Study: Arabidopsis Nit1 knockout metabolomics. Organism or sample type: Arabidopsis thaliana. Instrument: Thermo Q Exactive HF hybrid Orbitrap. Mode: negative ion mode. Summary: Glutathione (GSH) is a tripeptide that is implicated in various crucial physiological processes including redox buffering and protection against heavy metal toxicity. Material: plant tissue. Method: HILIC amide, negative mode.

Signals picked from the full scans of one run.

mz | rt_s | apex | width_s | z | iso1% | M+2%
609.147 | 386 | 2.6e6 | 3 | 1 | 32 | 8
804.204 | 386 | 1.4e6 | 3 | 1 | 37 | 11
672.143 | 386 | 7.7e5 | 5 | 1 | 31 | 7
223.097 | 386 | 5.3e5 | 3 | 1 | 11 | -
325.078 | 386 | 3.2e5 | 14 | 1 | 13 | -
327.130 | 386 | 2.4e5 | 3 | - | - | -
323.135 | 387 | 4.5e5 | 3 | 1 | 13 | -
144.029 | 387 | 1.6e6 | 2 | 1 | 5 | -
351.120 | 387 | 1.0e6 | 3 | 1 | 19 | -
546.177 | 387 | 6.2e5 | 3 | 1 | 26 | -
414.116 | 387 | 5.2e5 | 3 | 1 | 21 | -
91.002 | 387 | 1.8e6 | 15 | - | - | -
166.017 | 387 | 1.3e6 | 3 | 1 | 4 | 4
336.058 | 387 | 7.4e5 | 3 | 1 | 12 | 3
500.157 | 387 | 5.6e5 | 3 | 1 | 34 | -
473.167 | 387 | 3.4e5 | 3 | 1 | 19 | -
658.240 | 387 | 3.1e5 | 4 | 1 | 30 | -
375.203 | 387 | 3.0e5 | 4 | 1 | 21 | -
101.023 | 388 | 4.1e5 | 13 | - | - | -
89.023 | 388 | 3.0e5 | 5 | - | - | -
111.008 | 389 | 7.0e5 | 8 | - | - | -
132.867 | 389 | 3.5e5 | 6 | - | - | -
419.092 | 389 | 3.1e5 | 2 | 1 | 25 | -
264.088 | 390 | 5.8e5 | 3 | 1 | 12 | -
252.147 | 390 | 4.6e5 | 2 | - | - | -
478.154 | 390 | 2.6e5 | 3 | 1 | 34 | -
161.045 | 391 | 3.4e6 | 11 | 1 | 7 | 1
369.083 | 391 | 1.6e6 | 3 | 1 | 16 | -
133.050 | 391 | 1.6e6 | 15 | - | - | -
392.104 | 391 | 2.6e5 | 2 | 2 | 33 | -
236.005 | 392 | 2.3e6 | 16 | 1 | 6 | -
146.965 | 392 | 4.7e5 | 3 | - | - | -
101.023 | 392 | 4.4e5 | 3 | - | - | -
279.027 | 392 | 4.4e5 | 6 | - | - | -
404.069 | 392 | 4.1e5 | 2 | - | - | -
343.067 | 392 | 3.7e5 | 2 | 1 | 17 | -
112.984 | 392 | 3.3e5 | 11 | - | - | -
247.072 | 392 | 8.9e5 | 5 | 1 | 12 | -
91.003 | 393 | 1.6e6 | 4 | - | - | -
187.860 | 393 | 8.5e5 | 6 | - | - | -
189.857 | 393 | 5.3e5 | 7 | - | - | -
160.841 | 394 | 3.9e6 | 1 | - | - | -
255.822 | 394 | 2.2e6 | 3 | - | - | -
257.819 | 394 | 2.0e6 | 3 | - | - | -
259.816 | 394 | 6.6e5 | 3 | - | - | -
179.840 | 394 | 2.9e5 | 2 | - | - | -
181.837 | 394 | 2.6e5 | 2 | - | - | -
205.839 | 394 | 8.7e5 | 2 | - | - | -
207.836 | 394 | 8.1e5 | 2 | - | - | -
132.867 | 394 | 5.4e5 | 10 | - | - | -
125.872 | 394 | 3.3e5 | 2 | - | - | -
209.833 | 394 | 2.8e5 | 2 | - | - | -
215.868 | 394 | 2.5e5 | 2 | - | - | -
172.842 | 394 | 2.5e5 | 2 | - | - | -
351.120 | 395 | 3.9e6 | 3 | 1 | 18 | -
285.062 | 395 | 3.5e6 | 4 | 1 | 13 | 2
96.959 | 395 | 1.6e6 | 2 | - | - | -
572.061 | 395 | 4.3e5 | 2 | - | - | -
371.099 | 395 | 3.4e5 | 2 | - | - | -
134.864 | 395 | 3.4e5 | 27 | - | - | -
550.063 | 395 | 2.9e5 | 3 | - | - | -
123.026 | 395 | 7.0e5 | 3 | - | - | -
717.218 | 395 | 5.1e5 | 2 | - | - | -
250.094 | 395 | 4.4e5 | 3 | - | - | -
123.029 | 395 | 3.7e5 | 3 | - | - | -
96.968 | 395 | 3.5e5 | 2 | - | - | -
233.030 | 395 | 3.3e5 | 9 | - | - | -
609.147 | 396 | 2.9e6 | 5 | 1 | 31 | 8
111.008 | 396 | 2.5e6 | 3 | - | - | -
349.187 | 396 | 1.4e6 | 2 | 1 | 15 | -
71.012 | 396 | 1.1e6 | 4 | - | - | -
645.124 | 396 | 9.7e5 | 6 | 1 | 38 | 29
92.927 | 396 | 9.6e5 | 1 | - | - | -
395.192 | 396 | 7.4e5 | 2 | 1 | 20 | -
369.083 | 396 | 6.6e5 | 3 | - | - | -
317.101 | 396 | 5.7e5 | 2 | - | - | -
226.986 | 396 | 5.7e5 | 7 | - | - | -
227.060 | 396 | 4.8e5 | 3 | - | - | -
496.097 | 396 | 4.0e5 | 3 | - | - | -
429.154 | 396 | 3.4e5 | 2 | - | - | -
214.072 | 396 | 3.1e5 | 4 | - | - | -
548.178 | 396 | 2.9e5 | 2 | - | - | -
263.023 | 396 | 2.8e6 | 2 | 1 | 9 | 5
94.924 | 396 | 1.2e6 | 2 | - | - | -
273.075 | 396 | 5.6e5 | 3 | - | - | -
132.945 | 396 | 3.7e5 | 5 | - | - | -
96.968 | 397 | 1.4e6 | 4 | - | - | -
228.037 | 397 | 1.1e6 | 6 | 1 | 9 | -
209.082 | 397 | 5.3e5 | 3 | - | - | -
196.044 | 397 | 5.2e5 | 5 | 1 | 21 | -
183.015 | 397 | 4.9e5 | 5 | - | - | -
325.093 | 397 | 4.7e5 | 5 | 1 | 22 | -
367.094 | 397 | 1.2e6 | 3 | 1 | 20 | -
220.028 | 397 | 9.6e5 | 3 | - | - | -
70.945 | 397 | 8.4e5 | 3 | - | - | -
219.014 | 397 | 7.9e5 | 5 | - | - | -
72.942 | 397 | 6.2e5 | 4 | - | - | -
139.998 | 397 | 5.3e5 | 2 | - | - | -
156.846 | 397 | 4.0e5 | 5 | - | - | -
128.891 | 397 | 3.9e5 | 5 | - | - | -
82.971 | 397 | 3.4e5 | 4 | - | - | -
132.922 | 397 | 2.7e5 | 3 | - | - | -
172.957 | 397 | 2.5e5 | 4 | - | - | -
337.104 | 397 | 3.6e6 | 3 | 1 | 15 | -
80.974 | 397 | 7.0e5 | 4 | - | - | -
373.081 | 397 | 4.7e5 | 3 | 1 | 22 | -
134.894 | 398 | 4.0e6 | 9 | - | - | -
112.987 | 398 | 2.3e6 | 5 | - | - | -
136.891 | 398 | 1.3e6 | 9 | - | - | -
195.052 | 398 | 8.2e5 | 5 | - | - | -
147.029 | 398 | 8.1e5 | 8 | - | - | -
163.024 | 398 | 7.7e5 | 4 | - | - | -
89.023 | 398 | 7.6e5 | 3 | - | - | -
87.007 | 398 | 6.8e5 | 5 | - | - | -
179.107 | 398 | 5.8e5 | 3 | - | - | -
185.031 | 398 | 5.1e5 | 5 | - | - | -
478.154 | 398 | 4.7e5 | 2 | - | - | -
130.888 | 398 | 4.7e5 | 4 | - | - | -
135.894 | 398 | 4.7e5 | 9 | - | - | -
514.131 | 398 | 4.6e5 | 2 | 1 | 28 | 37
176.011 | 398 | 4.4e5 | 2 | - | - | -
103.002 | 398 | 3.2e5 | 5 | - | - | -
223.097 | 398 | 1.2e6 | 4 | 1 | 11 | -
145.013 | 398 | 1.1e6 | 8 | - | - | -
475.065 | 398 | 9.2e5 | 2 | 1 | 20 | 37
233.096 | 398 | 7.6e5 | 3 | - | - | -
731.197 | 398 | 4.7e5 | 2 | - | - | -
174.946 | 398 | 3.8e5 | 4 | - | - | -
179.038 | 398 | 3.8e5 | 6 | - | - | -
389.124 | 398 | 3.5e5 | 3 | - | - | -
236.929 | 398 | 2.5e5 | 4 | - | - | -
129.018 | 399 | 3.9e6 | 7 | 1 | 6 | -
191.019 | 399 | 3.8e6 | 8 | 1 | 7 | 1
111.008 | 399 | 2.9e6 | 4 | 1 | 7 | -
92.927 | 399 | 2.9e6 | 4 | - | - | -
161.045 | 399 | 2.4e6 | 5 | - | - | -
208.934 | 399 | 1.9e6 | 2 | - | - | -
94.924 | 399 | 1.9e6 | 3 | - | - | -
158.045 | 399 | 1.3e6 | 7 | - | - | -
85.028 | 399 | 1.2e6 | 6 | - | - | -
175.024 | 399 | 1.2e6 | 8 | 1 | 8 | -
427.161 | 399 | 1.0e6 | 5 | 1 | 25 | 27
210.931 | 399 | 9.8e5 | 2 | - | - | -
182.031 | 399 | 9.0e5 | 5 | - | - | -
108.901 | 399 | 8.9e5 | 5 | - | - | -
101.023 | 399 | 7.4e5 | 12 | - | - | -
226.012 | 399 | 7.0e5 | 5 | - | - | -
215.032 | 399 | 6.6e5 | 5 | - | - | -
190.035 | 399 | 6.5e5 | 3 | - | - | -
164.839 | 399 | 5.6e5 | 5 | - | - | -
471.151 | 399 | 5.5e5 | 5 | 1 | 25 | -
115.002 | 399 | 5.0e5 | 8 | - | - | -
83.013 | 399 | 4.9e5 | 7 | - | - | -
120.011 | 399 | 4.2e5 | 2 | - | - | -
245.007 | 399 | 4.0e5 | 7 | - | - | -
133.013 | 399 | 4.0e5 | 9 | - | - | -
165.040 | 399 | 3.9e5 | 5 | - | - | -
154.849 | 399 | 3.8e5 | 5 | - | - | -
188.092 | 399 | 3.8e5 | 7 | - | - | -
120.995 | 399 | 3.6e5 | 6 | - | - | -
353.172 | 399 | 3.6e5 | 3 | - | - | -
96.921 | 399 | 3.4e5 | 4 | - | - | -
551.178 | 399 | 3.2e5 | 2 | - | - | -
194.905 | 399 | 3.1e5 | 5 | - | - | -
385.042 | 399 | 2.8e5 | 2 | - | - | -
321.156 | 399 | 2.6e5 | 3 | - | - | -
181.017 | 399 | 2.5e5 | 8 | - | - | -
217.029 | 399 | 2.5e5 | 5 | - | - | -
441.118 | 399 | 2.5e5 | 2 | - | - | -
198.022 | 399 | 2.4e5 | 3 | - | - | -
164.835 | 399 | 2.7e6 | 7 | 1 | 5 | 6
71.013 | 399 | 1.9e6 | 4 | - | - | -
72.992 | 399 | 1.2e6 | 3 | - | - | -
775.188 | 399 | 1.0e6 | 2 | 1 | 46 | 40
176.074 | 399 | 7.0e5 | 2 | - | - | -
214.996 | 399 | 6.6e5 | 7 | - | - | -
110.898 | 399 | 6.5e5 | 5 | - | - | -
183.029 | 399 | 6.4e5 | 2 | - | - | -
158.846 | 399 | 6.2e5 | 7 | - | - | -
172.007 | 399 | 6.2e5 | 3 | - | - | -
204.030 | 399 | 5.9e5 | 2 | - | - | -
239.067 | 399 | 5.8e5 | 2 | - | - | -
289.130 | 399 | 5.3e5 | 2 | - | - | -
405.078 | 399 | 4.9e5 | 2 | - | - | -
109.028 | 399 | 4.4e5 | 2 | - | - | -
252.008 | 399 | 4.3e5 | 2 | - | - | -
369.096 | 399 | 4.2e5 | 2 | - | - | -
132.044 | 399 | 3.5e5 | 2 | - | - | -
170.832 | 399 | 3.3e5 | 6 | - | - | -
354.156 | 399 | 2.8e5 | 2 | - | - | -
457.245 | 399 | 2.7e5 | 2 | - | - | -
338.089 | 399 | 2.7e5 | 3 | - | - | -
212.927 | 399 | 2.5e5 | 2 | - | - | -
221.030 | 400 | 3.0e6 | 3 | 1 | 6 | -
345.083 | 400 | 2.2e6 | 2 | 1 | 19 | -
149.045 | 400 | 1.2e6 | 3 | - | - | -
317.101 | 400 | 5.9e5 | 4 | - | - | -
355.104 | 400 | 3.3e5 | 3 | - | - | -
277.123 | 400 | 3.2e5 | 2 | - | - | -
493.118 | 400 | 2.8e5 | 3 | - | - | -
307.140 | 400 | 2.8e5 | 3 | - | - | -
255.822 | 400 | 2.0e6 | 4 | - | - | -
257.819 | 400 | 1.8e6 | 4 | - | - | -
259.082 | 400 | 1.4e6 | 2 | - | - | -
259.816 | 400 | 7.2e5 | 4 | - | - | -
567.121 | 400 | 3.6e5 | 1 | - | - | -
317.124 | 400 | 2.4e5 | 3 | - | - | -
321.038 | 401 | 1.9e6 | 3 | 1 | 14 | 32
408.079 | 401 | 1.5e6 | 3 | 1 | 19 | -
691.174 | 401 | 1.0e6 | 2 | 1 | 32 | -
153.868 | 401 | 9.1e5 | 5 | - | - | -
124.039 | 401 | 8.4e5 | 3 | - | - | -
537.110 | 401 | 7.1e5 | 2 | - | - | -
155.865 | 401 | 6.1e5 | 5 | - | - | -
507.099 | 401 | 5.5e5 | 2 | 1 | 24 | -
186.040 | 401 | 4.8e5 | 2 | - | - | -
341.088 | 401 | 3.9e5 | 3 | - | - | -
241.047 | 401 | 3.4e5 | 4 | 1 | 12 | -
519.099 | 401 | 3.1e5 | 2 | 1 | 16 | -
413.058 | 401 | 2.8e5 | 2 | - | - | -
631.153 | 401 | 3.1e6 | 2 | 1 | 28 | 8
100.003 | 401 | 2.9e6 | 4 | 1 | 4 | -
540.140 | 401 | 7.6e5 | 2 | 1 | 22 | -
207.836 | 401 | 7.2e5 | 4 | - | - | -
205.839 | 401 | 6.7e5 | 4 | - | - | -
71.265 | 401 | 6.0e5 | 3 | - | - | -
108.021 | 401 | 5.9e5 | 2 | - | - | -
445.904 | 401 | 4.4e5 | 2 | 1 | 19 | 92
71.266 | 401 | 3.3e5 | 3 | - | - | -
152.011 | 401 | 2.9e5 | 3 | - | - | -
209.833 | 401 | 2.6e5 | 3 | - | - | -
143.034 | 401 | 2.5e5 | 4 | - | - | -
477.089 | 401 | 3.1e6 | 3 | 1 | 20 | 5
348.057 | 401 | 2.2e6 | 3 | 1 | 16 | 2
133.050 | 401 | 1.7e6 | 4 | - | - | -
72.992 | 401 | 1.5e6 | 2 | - | - | -
201.802 | 401 | 1.2e6 | 3 | - | - | -
480.118 | 401 | 1.2e6 | 2 | 1 | 21 | -
152.001 | 401 | 7.5e5 | 2 | - | - | -
231.931 | 401 | 6.5e5 | 3 | - | - | -
193.815 | 401 | 5.3e5 | 3 | - | - | -
459.079 | 401 | 4.4e5 | 2 | 1 | 21 | -
535.146 | 401 | 4.3e5 | 4 | - | - | -
419.110 | 401 | 3.9e5 | 2 | - | - | -
263.117 | 401 | 3.5e5 | 3 | - | - | -
625.142 | 401 | 3.3e5 | 2 | 1 | 27 | -
531.100 | 401 | 2.5e5 | 3 | - | - | -
319.031 | 401 | 2.5e5 | 9 | - | - | -
100.003 | 402 | 2.9e6 | 3 | 1 | 4 | -
337.104 | 402 | 4.3e5 | 3 | - | - | -
254.015 | 402 | 2.5e6 | 5 | 1 | 8 | -
110.898 | 402 | 5.4e5 | 2 | - | - | -
179.840 | 402 | 3.6e5 | 3 | - | - | -
181.837 | 402 | 3.5e5 | 3 | - | - | -
358.994 | 402 | 3.2e5 | 2 | - | - | -
236.005 | 402 | 3.1e5 | 5 | - | - | -
91.002 | 403 | 1.9e6 | 5 | - | - | -
135.920 | 403 | 4.2e5 | 2 | - | - | -
162.939 | 403 | 3.1e5 | 2 | - | - | -
321.092 | 403 | 2.6e5 | 2 | - | - | -
133.050 | 403 | 3.3e6 | 2 | 1 | 6 | -
197.066 | 403 | 3.0e6 | 3 | 1 | 7 | -
124.990 | 403 | 5.0e5 | 2 | - | - | -
219.014 | 404 | 8.1e5 | 4 | 1 | 9 | -
463.049 | 404 | 6.9e5 | 3 | 1 | 21 | -
145.949 | 404 | 3.1e5 | 2 | - | - | -
377.045 | 404 | 3.9e5 | 2 | - | - | -
144.044 | 404 | 2.6e5 | 3 | - | - | -
124.990 | 405 | 1.2e6 | 3 | 1 | 2 | 4
203.082 | 405 | 9.2e5 | 2 | 1 | 12 | -
584.163 | 405 | 4.9e5 | 2 | 1 | 29 | -
253.002 | 405 | 3.5e5 | 2 | - | - | -
327.130 | 405 | 2.6e5 | 2 | - | - | -
91.002 | 405 | 1.7e6 | 10 | 1 | 3 | -
233.078 | 405 | 1.2e6 | 3 | 1 | 8 | -
143.045 | 405 | 6.6e5 | 3 | 1 | 6 | -
287.044 | 405 | 4.5e5 | 2 | 1 | 14 | -
164.071 | 406 | 4.0e6 | 3 | 1 | 9 | -
248.033 | 406 | 1.4e6 | 2 | 1 | 10 | 8
739.211 | 406 | 5.7e5 | 3 | 1 | 34 | -
378.204 | 407 | 3.4e5 | 3 | 1 | 24 | -
128.986 | 408 | 4.7e5 | 1 | - | - | -
343.107 | 408 | 3.7e5 | 3 | 1 | 17 | -
128.034 | 409 | 2.4e6 | 6 | - | - | -
61.987 | 410 | 2.3e6 | 2 | - | - | -
128.952 | 410 | 7.9e5 | 5 | - | - | -
287.083 | 411 | 2.8e5 | 3 | - | - | -
128.985 | 411 | 1.4e6 | 2 | - | - | -
339.109 | 411 | 4.2e5 | 3 | 1 | 18 | -
131.960 | 412 | 3.5e5 | 9 | - | - | -
128.950 | 413 | 3.5e5 | 11 | - | - | -
128.970 | 413 | 2.9e5 | 5 | - | - | -
128.930 | 414 | 9.6e5 | 4 | - | - | -
130.086 | 414 | 6.4e5 | 3 | - | - | -
478.088 | 414 | 5.2e5 | 2 | 1 | 16 | -
383.845 | 415 | 3.0e5 | 6 | - | - | -
129.962 | 415 | 4.1e6 | 6 | - | - | -
800.652 | 415 | 5.8e5 | 6 | - | - | -
468.801 | 415 | 5.1e5 | 5 | - | - | -
300.878 | 415 | 5.0e5 | 6 | - | - | -
552.763 | 415 | 3.8e5 | 6 | - | - | -
636.725 | 415 | 2.8e5 | 6 | - | - | -
632.729 | 416 | 2.8e6 | 6 | 1 | 8 | 54
716.691 | 416 | 1.2e6 | 6 | - | - | -
718.689 | 416 | 8.4e5 | 5 | - | - | -
384.840 | 416 | 6.1e5 | 6 | - | - | -
802.651 | 416 | 4.8e5 | 6 | 1 | 17 | 35
74.220 | 416 | 3.7e5 | 6 | - | - | -
128.556 | 416 | 3.6e5 | 4 | - | - | -
129.362 | 416 | 3.5e5 | 4 | - | - | -
91.002 | 418 | 1.5e6 | 5 | - | - | -
385.114 | 418 | 3.2e5 | 2 | 1 | 16 | -
352.104 | 418 | 4.2e5 | 3 | 1 | 17 | -
220.047 | 418 | 3.1e5 | 2 | 1 | 7 | -
449.142 | 419 | 3.1e5 | 3 | 1 | 23 | -
61.987 | 419 | 1.6e6 | 3 | - | - | -
61.987 | 420 | 2.0e6 | 2 | - | - | -
145.949 | 421 | 4.2e5 | 2 | - | - | -
181.071 | 422 | 3.4e5 | 3 | 1 | 7 | -
327.130 | 422 | 3.2e5 | 3 | 1 | 15 | -
325.108 | 422 | 2.5e5 | 3 | 1 | 11 | -
277.119 | 422 | 3.7e5 | 2 | 1 | 15 | -
389.113 | 422 | 2.5e5 | 2 | 1 | 20 | -
61.987 | 423 | 2.8e6 | 5 | - | - | -
61.987 | 424 | 2.4e6 | 4 | - | - | -
130.086 | 424 | 2.0e6 | 3 | 1 | 7 | -
133.050 | 424 | 1.1e6 | 4 | - | - | -
351.178 | 424 | 6.0e5 | 2 | 1 | 15 | 3
214.048 | 424 | 5.3e5 | 2 | 1 | 8 | 7
220.082 | 426 | 9.5e5 | 8 | 1 | 8 | 1
345.083 | 426 | 3.4e5 | 3 | 1 | 13 | -
299.077 | 426 | 3.3e5 | 3 | 1 | 14 | -
266.088 | 426 | 1.7e6 | 8 | 1 | 10 | 3
145.949 | 426 | 6.9e5 | 7 | 1 | 1 | 9
142.998 | 427 | 2.2e6 | 13 | 1 | 6 | 1
330.120 | 427 | 1.0e6 | 5 | 1 | 14 | 2
219.014 | 427 | 1.0e6 | 13 | 1 | 8 | -
158.045 | 427 | 9.8e5 | 5 | - | - | -
196.028 | 427 | 9.7e5 | 6 | 1 | 6 | 4
99.008 | 427 | 6.1e5 | 9 | - | - | -
91.002 | 427 | 1.5e6 | 4 | - | - | -
352.104 | 428 | 4.7e5 | 3 | 1 | 20 | -
189.040 | 428 | 1.6e6 | 3 | 1 | 7 | 1
71.013 | 428 | 6.7e5 | 4 | - | - | -
145.949 | 429 | 7.0e5 | 4 | - | - | -
61.987 | 430 | 4.0e6 | 2 | - | - | -
75.007 | 430 | 2.8e5 | 3 | - | - | -
340.126 | 430 | 4.9e5 | 3 | 1 | 15 | -
269.088 | 431 | 1.6e6 | 3 | 1 | 10 | 2
89.023 | 431 | 3.3e6 | 3 | - | - | -
321.065 | 431 | 4.4e5 | 3 | 1 | 11 | -
355.104 | 431 | 2.9e5 | 3 | 1 | 13 | -
111.008 | 431 | 2.5e5 | 11 | - | - | -
210.044 | 432 | 4.3e5 | 2 | - | - | -
329.088 | 432 | 4.5e5 | 3 | 1 | 15 | -
71.013 | 433 | 1.9e6 | 3 | - | - | -
131.034 | 434 | 8.6e5 | 4 | - | - | -
75.007 | 434 | 7.5e5 | 4 | - | - | -
464.073 | 434 | 6.2e5 | 3 | 1 | 19 | 13
162.939 | 435 | 5.1e5 | 15 | - | - | -
296.099 | 435 | 4.5e5 | 3 | 1 | 13 | -
116.034 | 435 | 4.5e5 | 3 | - | - | -
119.034 | 435 | 2.7e6 | 2 | - | - | -
255.072 | 435 | 2.5e6 | 9 | 1 | 8 | 2
145.949 | 435 | 6.1e5 | 9 | - | - | -
95.013 | 436 | 3.9e5 | 4 | - | - | -
215.103 | 436 | 3.4e5 | 2 | - | - | -
259.049 | 437 | 2.7e6 | 3 | 1 | 7 | 5
129.018 | 437 | 9.3e5 | 2 | - | - | -
100.932 | 437 | 8.2e5 | 7 | - | - | -
209.009 | 437 | 6.4e5 | 3 | 1 | 14 | -
78.985 | 437 | 3.5e5 | 3 | - | - | -
148.043 | 438 | 3.3e6 | 2 | - | - | -
158.045 | 438 | 3.2e6 | 16 | 1 | 6 | -
340.125 | 438 | 2.7e6 | 2 | 1 | 12 | 3
128.034 | 438 | 2.7e6 | 22 | - | - | -
223.064 | 438 | 1.1e6 | 5 | 1 | 8 | -
116.034 | 438 | 5.9e5 | 2 | - | - | -
155.009 | 438 | 5.3e5 | 3 | - | - | -
239.020 | 438 | 4.8e5 | 3 | - | - | -
134.053 | 438 | 4.2e5 | 15 | 1 | 17 | -
147.065 | 438 | 3.8e5 | 13 | - | - | -
111.019 | 438 | 3.4e5 | 3 | - | - | -
98.023 | 438 | 3.3e5 | 4 | - | - | -
74.023 | 438 | 3.2e5 | 2 | - | - | -
112.039 | 438 | 2.7e5 | 12 | - | - | -
91.002 | 438 | 1.7e6 | 14 | - | - | -
111.008 | 438 | 9.1e5 | 3 | 1 | 6 | -
227.019 | 438 | 8.7e5 | 3 | 1 | 11 | -
327.130 | 438 | 8.6e5 | 3 | 1 | 21 | -
100.932 | 440 | 1.1e6 | 3 | - | - | -
428.196 | 440 | 3.2e5 | 2 | - | - | -
99.008 | 440 | 9.1e5 | 13 | 1 | 9 | -
403.125 | 440 | 8.5e5 | 2 | 1 | 17 | -
114.027 | 440 | 8.4e5 | 5 | - | - | -
176.002 | 440 | 5.4e5 | 6 | - | - | -
144.037 | 440 | 5.3e5 | 5 | - | - | -
384.097 | 440 | 5.0e5 | 2 | - | - | -
219.077 | 440 | 4.4e5 | 2 | - | - | -
201.088 | 440 | 3.6e5 | 3 | - | - | -
